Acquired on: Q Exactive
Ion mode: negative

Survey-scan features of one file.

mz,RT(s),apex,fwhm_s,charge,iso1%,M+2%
117.053,278,8.8e4,16,-,-,-
125.900,278,8.0e4,18,-,-,-
154.088,278,7.4e4,60,-,-,-
795.149,278,6.0e4,18,-,-,-
346.041,278,5.6e4,28,-,-,-
72.993,280,3.2e5,58,-,-,-
129.025,280,8.5e4,9,-,-,-
87.045,280,7.6e4,18,-,-,-
204.052,280,5.7e4,9,-,-,-
123.057,280,5.7e4,7,-,-,-
221.118,280,5.4e4,16,-,-,-
877.227,280,4.4e4,21,-,-,-
137.025,280,4.4e4,10,-,-,-
144.007,281,6.0e5,92,-,-,-
117.016,281,1.3e5,10,-,-,-
129.016,281,1.1e5,7,-,-,-
367.053,283,4.8e5,40,1,18,-
420.060,283,1.4e5,43,-,-,-
129.014,283,1.0e5,16,-,-,-
481.025,283,9.3e4,37,-,-,-
88.988,283,8.9e4,6,-,-,-
129.059,283,7.7e4,12,-,-,-
250.057,283,7.4e4,3,-,-,-
181.051,283,6.7e4,33,-,-,-
127.898,283,5.7e4,7,-,-,-
406.994,283,5.6e4,30,-,-,-
93.035,283,5.5e4,55,-,-,-
469.120,283,5.2e4,9,-,-,-
199.013,283,4.6e4,10,-,-,-
213.187,283,4.6e4,6,-,-,-
535.075,283,4.5e4,22,-,-,-
277.074,283,4.4e4,16,-,-,-
465.051,284,5.9e5,57,1,19,-
407.101,284,5.5e4,13,-,-,-
652.106,284,4.2e4,33,-,-,-
112.999,284,5.7e4,19,-,-,-
792.546,284,5.1e4,9,-,-,-
408.097,286,1.4e5,62,-,-,-
318.052,286,7.4e4,36,-,-,-
842.160,286,7.1e4,24,-,-,-
249.026,286,4.9e4,16,-,-,-
378.049,286,4.6e4,15,-,-,-
653.103,287,1.6e5,36,-,-,-
428.069,287,7.6e4,36,-,-,-
125.900,287,6.9e4,9,-,-,-
130.993,287,5.7e4,61,-,-,-
146.025,287,4.8e4,22,-,-,-
88.041,289,6.7e4,63,-,-,-
91.040,290,1.7e5,33,-,-,-
709.074,290,1.0e5,28,-,-,-
191.039,290,6.8e4,18,-,-,-
185.155,290,5.3e4,33,-,-,-
145.034,290,4.5e4,6,-,-,-
258.062,293,2.9e5,36,-,-,-
345.064,293,2.1e5,40,-,-,-
840.161,293,8.6e4,37,-,-,-
137.105,295,4.5e5,6,-,-,-
319.049,295,3.6e5,44,-,-,-
346.060,295,3.4e5,31,1,15,-
841.158,295,1.6e5,42,-,-,-
479.069,295,1.3e5,24,1,18,-
191.011,295,9.3e4,30,-,-,-
901.177,295,8.0e4,30,-,-,-
371.975,295,7.0e4,6,-,-,-
219.052,295,5.4e4,24,-,-,-
654.106,295,5.2e4,26,-,-,-
284.016,295,4.2e4,6,-,-,-
76.970,296,2.2e5,324,-,-,-
125.025,296,6.1e4,49,-,-,-
191.090,296,5.1e4,31,-,-,-
305.069,298,1.1e5,6,-,-,-
146.046,302,2.8e5,75,-,-,-
344.032,302,1.7e5,46,-,-,-
293.998,302,9.7e4,57,-,-,-
125.900,302,8.6e4,16,-,-,-
388.070,302,8.3e4,21,-,-,-
454.102,302,8.0e4,55,1,26,-
157.015,302,5.8e4,46,-,-,-
210.983,302,5.4e4,30,-,-,-
347.043,304,1.7e5,21,1,13,-
236.005,304,1.5e5,22,-,-,-
372.972,304,2.2e5,51,-,-,-
129.030,304,1.2e5,22,-,-,-
431.063,304,6.8e4,36,-,-,-
82.030,304,5.6e4,22,-,-,-
137.025,304,5.6e4,30,-,-,-
84.046,304,5.1e4,40,-,-,-
274.021,304,5.0e4,4,-,-,-
109.041,304,4.8e4,49,-,-,-
145.034,304,4.7e4,39,-,-,-
129.015,305,1.5e5,22,-,-,-
191.011,305,1.3e5,12,-,-,-
171.078,305,1.0e5,24,-,-,-
131.091,307,4.3e5,54,-,-,-
101.036,307,9.3e4,70,-,-,-
551.107,307,6.9e4,51,-,-,-
130.082,307,5.1e4,9,-,-,-
129.015,308,1.2e5,12,-,-,-
174.041,308,4.3e4,9,-,-,-
623.093,310,8.8e4,46,-,-,-
126.020,310,1.1e5,101,-,-,-
129.058,310,9.0e4,15,-,-,-
188.021,310,7.3e4,54,-,-,-
100.986,310,6.6e4,63,-,-,-
129.026,310,5.0e4,13,-,-,-
204.052,310,4.6e4,42,-,-,-
145.051,310,4.2e4,6,-,-,-
407.065,311,2.1e5,3,-,-,-
136.101,311,1.3e5,54,-,-,-
291.053,311,1.3e5,18,-,-,-
191.028,311,9.5e4,13,-,-,-
305.069,311,9.5e4,3,-,-,-
305.033,311,7.0e4,6,-,-,-
191.089,311,6.5e4,10,-,-,-
318.065,311,6.0e4,12,-,-,-
216.020,311,4.5e4,18,-,-,-
185.082,311,4.3e4,33,-,-,-
376.070,313,6.3e4,4,-,-,-
129.015,313,1.3e5,13,-,-,-
447.096,313,7.3e4,45,-,-,-
172.958,313,6.5e4,25,-,-,-
125.900,313,6.3e4,6,-,-,-
171.067,313,4.9e4,70,-,-,-
213.002,313,4.6e4,36,-,-,-
107.934,313,4.5e4,46,-,-,-
103.999,313,4.4e4,42,-,-,-
114.020,314,3.6e5,94,-,-,-
294.994,314,3.4e5,73,-,-,-
128.980,314,9.8e4,19,-,-,-
398.059,314,8.4e4,63,-,-,-
343.053,314,7.0e4,33,-,-,-
112.999,314,5.5e4,36,-,-,-
83.025,314,4.7e4,21,-,-,-
152.981,314,4.1e4,16,-,-,-
98.025,316,2.2e5,106,-,-,-
190.950,316,7.6e4,25,-,-,-
376.070,317,8.1e4,3,-,-,-
191.092,317,6.6e4,7,-,-,-
191.012,319,1.3e5,24,-,-,-
157.051,319,4.9e4,48,-,-,-
116.035,320,9.6e4,101,-,-,-
220.179,320,6.2e4,3,-,-,-
194.869,322,7.4e4,31,-,-,-
331.029,322,5.0e4,34,-,-,-
848.609,322,4.3e4,19,-,-,-
125.900,323,7.5e4,7,-,-,-
104.036,323,4.9e4,31,-,-,-
129.015,325,1.6e5,9,-,-,-
191.012,326,1.5e5,21,-,-,-
435.041,326,1.3e5,66,-,-,-
169.099,326,8.9e4,78,-,-,-
244.047,326,7.5e4,21,-,-,-
261.006,326,6.5e4,21,-,-,-
205.160,326,5.6e4,49,-,-,-
238.979,326,4.5e4,24,-,-,-
125.047,329,2.4e5,24,-,-,-
376.070,331,1.1e5,3,-,-,-
87.009,331,5.0e5,9,-,-,-
309.047,331,1.1e5,42,-,-,-
125.900,331,8.6e4,13,-,-,-
123.057,331,5.6e4,48,-,-,-
407.046,331,5.1e4,27,-,-,-
683.115,331,4.3e4,48,-,-,-
361.023,332,1.1e5,31,-,-,-
374.055,332,8.0e4,27,-,-,-
379.034,332,3.3e5,49,-,-,-
389.053,332,2.9e5,45,-,-,-
129.015,332,1.7e5,16,-,-,-
351.039,332,1.0e5,28,-,-,-
378.038,332,9.4e4,22,-,-,-
336.047,332,8.5e4,12,-,-,-
376.070,334,1.4e5,3,-,-,-
389.066,334,5.0e4,7,-,-,-
128.981,334,1.0e5,7,-,-,-
212.835,334,4.5e4,12,-,-,-
187.025,335,4.2e5,31,-,-,-
129.030,335,1.1e5,25,-,-,-
391.054,335,1.1e5,6,-,-,-
190.008,335,7.5e4,15,-,-,-
380.037,335,5.3e4,24,-,-,-
317.033,335,4.7e4,13,-,-,-
143.035,335,4.6e4,12,-,-,-
118.999,335,4.3e4,6,-,-,-
129.015,337,1.9e5,10,-,-,-
238.979,337,4.4e4,10,-,-,-
220.179,337,4.3e4,5,-,-,-
154.088,338,4.4e4,13,-,-,-
72.993,340,4.2e5,34,-,-,-
129.026,340,8.2e4,13,-,-,-
433.081,340,5.3e4,4,-,-,-
354.961,340,5.0e4,10,-,-,-
358.017,340,4.6e4,19,-,-,-
233.043,341,4.6e4,3,-,-,-
261.062,342,2.0e5,33,-,-,-
191.010,343,2.9e5,7,-,-,-
191.008,343,1.2e5,7,-,-,-
190.949,343,1.1e5,19,-,-,-
313.018,343,7.1e4,13,-,-,-
308.027,343,5.4e4,4,-,-,-
159.030,344,1.9e5,25,-,-,-
410.059,344,1.4e5,10,1,20,-
171.030,344,1.2e5,46,-,-,-
461.075,344,1.1e5,27,1,26,-
147.947,344,7.4e4,10,-,-,-
209.067,344,7.4e4,12,-,-,-
537.054,344,5.9e4,6,-,-,-
214.833,344,5.2e4,60,-,-,-
130.993,344,5.1e4,15,-,-,-
373.041,344,5.0e4,6,-,-,-
288.976,344,4.1e4,10,-,-,-
349.059,345,3.5e5,30,1,14,-
400.034,345,2.7e5,28,1,15,-
321.064,345,1.2e5,19,-,-,-
317.016,346,3.5e5,40,-,-,-
190.952,346,1.5e5,6,-,-,-
199.013,346,1.4e5,36,-,-,-
201.041,346,9.2e4,27,-,-,-
394.053,346,7.5e4,6,-,-,-
216.020,346,6.5e4,13,-,-,-
453.090,346,5.8e4,4,-,-,-
269.029,346,5.7e4,10,-,-,-
386.035,346,4.9e4,30,-,-,-
231.052,346,4.8e4,4,-,-,-
129.014,347,3.2e5,15,-,-,-
72.017,347,6.9e4,13,-,-,-
232.047,348,9.8e4,27,-,-,-
128.981,349,3.0e5,16,-,-,-
129.058,349,2.6e5,16,-,-,-
128.979,349,1.6e5,12,-,-,-
412.075,349,1.3e5,33,-,-,-
468.118,349,5.6e4,4,-,-,-
370.012,349,5.3e4,13,-,-,-
368.997,349,5.0e4,4,-,-,-
72.993,350,4.9e5,6,-,-,-
191.011,350,4.7e5,18,-,-,-
129.015,350,4.6e5,10,-,-,-
393.038,350,4.5e5,34,1,17,-
219.015,350,3.6e5,45,-,-,-
208.986,350,3.2e5,25,-,-,-
158.994,350,2.4e5,34,-,-,-
190.949,350,2.4e5,6,-,-,-
156.031,350,1.9e5,40,-,-,-
319.032,350,1.8e5,28,-,-,-
190.008,350,1.7e5,21,-,-,-
152.036,350,1.3e5,75,-,-,-
348.063,350,1.2e5,15,-,-,-
173.026,350,1.1e5,31,-,-,-
160.062,350,1.1e5,79,-,-,-
172.949,350,1.1e5,10,-,-,-
429.053,350,1.0e5,34,-,-,-
443.014,350,1.0e5,28,-,-,-
233.019,350,9.9e4,6,-,-,-
228.000,350,9.6e4,19,-,-,-
325.042,350,9.2e4,39,-,-,-
335.027,350,8.0e4,41,-,-,-
406.033,350,7.2e4,55,-,-,-
600.023,350,7.1e4,4,-,-,-
296.035,350,7.0e4,4,-,-,-
377.019,350,6.8e4,6,-,-,-
435.059,350,6.5e4,12,-,-,-
263.018,350,5.8e4,4,-,-,-
279.953,350,5.3e4,7,-,-,-
84.993,350,5.0e4,7,-,-,-
564.054,350,4.9e4,3,-,-,-
512.090,350,4.9e4,21,-,-,-
436.043,350,4.8e4,19,-,-,-
412.048,350,4.7e4,4,-,-,-
272.944,350,4.5e4,9,-,-,-
375.028,350,4.4e4,4,-,-,-
337.907,350,4.4e4,3,-,-,-
304.105,350,4.3e4,24,-,-,-
369.008,351,2.4e5,32,-,-,-
191.029,352,3.0e5,18,-,-,-
141.020,352,2.8e5,18,-,-,-
417.030,352,1.6e5,33,-,-,-
112.004,352,1.3e5,36,-,-,-
390.073,352,1.3e5,24,-,-,-
366.058,352,9.4e4,24,-,-,-
582.064,352,9.2e4,18,-,-,-
386.055,352,8.9e4,9,-,-,-
189.041,352,8.5e4,6,-,-,-
318.019,352,6.1e4,10,-,-,-
388.970,352,5.8e4,4,-,-,-
231.052,352,4.7e4,4,-,-,-
505.032,352,4.6e4,4,-,-,-
288.008,352,4.5e4,9,-,-,-
402.038,352,4.2e4,4,-,-,-
88.988,353,3.4e5,15,-,-,-
172.026,353,3.4e5,47,-,-,-
399.043,353,2.1e5,32,-,-,-
103.023,353,1.5e5,30,-,-,-
118.999,353,1.2e5,21,-,-,-
165.029,353,9.2e4,30,-,-,-
432.073,353,8.0e4,15,-,-,-
208.047,353,7.2e4,33,-,-,-
363.021,353,6.8e4,6,-,-,-
486.025,353,5.8e4,4,-,-,-
350.034,353,4.7e4,13,-,-,-
234.987,353,4.4e4,16,-,-,-
488.023,353,4.4e4,4,-,-,-
277.145,353,4.4e4,7,-,-,-
509.079,353,4.2e4,3,-,-,-
347.049,354,4.4e4,24,-,-,-
175.014,355,3.6e5,28,-,-,-
129.058,355,3.1e5,7,-,-,-
173.002,355,2.4e5,13,-,-,-
88.012,355,9.6e4,28,-,-,-
210.983,355,9.2e4,16,-,-,-
281.028,355,8.2e4,40,-,-,-
160.026,355,8.1e4,75,-,-,-
143.044,355,7.9e4,18,-,-,-
397.043,355,7.2e4,3,-,-,-
584.065,355,7.2e4,24,-,-,-
312.008,355,4.8e4,4,-,-,-
366.041,356,4.6e5,23,-,-,-
365.055,356,4.0e5,26,-,-,-
100.012,356,5.3e5,34,-,-,-
129.015,356,5.0e5,10,-,-,-
129.024,356,3.4e5,39,-,-,-
295.031,356,3.2e5,22,-,-,-
351.022,356,2.7e5,29,1,25,-
191.089,356,2.6e5,22,-,-,-
382.036,356,1.7e5,20,-,-,-
94.030,356,1.7e5,27,-,-,-
173.069,356,1.5e5,18,-,-,-
142.993,356,1.5e5,19,-,-,-
235.027,356,1.2e5,25,-,-,-
233.019,356,1.2e5,6,-,-,-
256.047,356,1.2e5,42,-,-,-
251.018,356,1.2e5,13,-,-,-
426.057,356,9.7e4,21,-,-,-
416.066,356,7.4e4,30,-,-,-
404.065,356,7.4e4,12,-,-,-
261.942,356,7.1e4,18,-,-,-
233.124,356,7.0e4,13,-,-,-
407.006,356,6.9e4,18,-,-,-
111.040,356,6.8e4,28,-,-,-
417.061,356,6.6e4,10,-,-,-
317.032,356,6.5e4,4,-,-,-
395.101,356,5.8e4,13,-,-,-
232.937,356,5.8e4,6,-,-,-
284.032,356,5.5e4,7,-,-,-
441.071,356,5.5e4,4,-,-,-
338.973,356,4.5e4,22,-,-,-
293.035,356,4.5e4,9,-,-,-
391.237,356,4.2e4,6,-,-,-
413.016,356,4.2e4,3,-,-,-
127.004,358,4.9e5,34,-,-,-
73.030,358,4.6e5,15,-,-,-
154.015,358,2.3e5,39,-,-,-
99.035,358,7.0e4,28,-,-,-
263.041,358,6.6e4,21,-,-,-
305.052,358,6.5e4,16,-,-,-
363.057,358,4.9e4,6,-,-,-
331.029,358,4.7e4,4,-,-,-
430.085,358,4.3e4,16,-,-,-
100.004,359,5.6e5,70,-,-,-
72.993,359,5.1e5,4,-,-,-
382.064,359,4.9e5,22,1,13,-
381.080,359,3.5e5,22,1,17,11
275.041,359,2.9e5,22,-,-,-
220.047,359,2.5e5,59,-,-,-
86.033,359,2.3e5,31,-,-,-
174.017,359,1.2e5,22,-,-,-
555.067,359,8.1e4,4,-,-,-
338.046,359,7.9e4,11,-,-,-
294.047,359,7.8e4,20,-,-,-
247.046,359,7.0e4,6,-,-,-
285.026,359,6.5e4,7,-,-,-
250.987,359,5.5e4,9,-,-,-
605.043,359,5.3e4,4,-,-,-
334.059,359,4.8e4,4,-,-,-
374.039,359,4.4e4,4,-,-,-
431.069,360,4.0e5,21,-,-,-
557.066,360,2.4e5,15,1,28,-
410.060,360,1.9e5,16,1,27,-
367.042,360,1.4e5,16,-,-,-
422.059,360,1.4e5,21,-,-,-
308.987,360,1.3e5,21,-,-,-
403.033,360,5.1e4,13,-,-,-
75.009,361,5.7e5,9,-,-,-
203.083,361,4.7e5,22,-,-,-
118.015,361,4.5e5,31,-,-,-
218.031,361,4.3e5,33,1,12,-
228.994,361,4.0e5,27,-,-,-
418.044,361,4.0e5,22,1,15,-
113.991,361,3.9e5,31,-,-,-
349.031,361,3.7e5,22,-,-,-
583.062,361,3.5e5,16,-,-,-
287.005,361,3.2e5,22,-,-,-
362.055,361,3.1e5,73,-,-,-
281.016,361,3.0e5,29,-,-,-
372.027,361,2.8e5,10,-,-,-
217.016,361,2.8e5,51,-,-,-
207.015,361,2.4e5,18,-,-,-
469.011,361,1.9e5,18,-,-,-
487.021,361,1.9e5,21,-,-,-
407.029,361,1.9e5,37,-,-,-
565.051,361,1.8e5,22,-,-,-
162.041,361,1.8e5,30,-,-,-
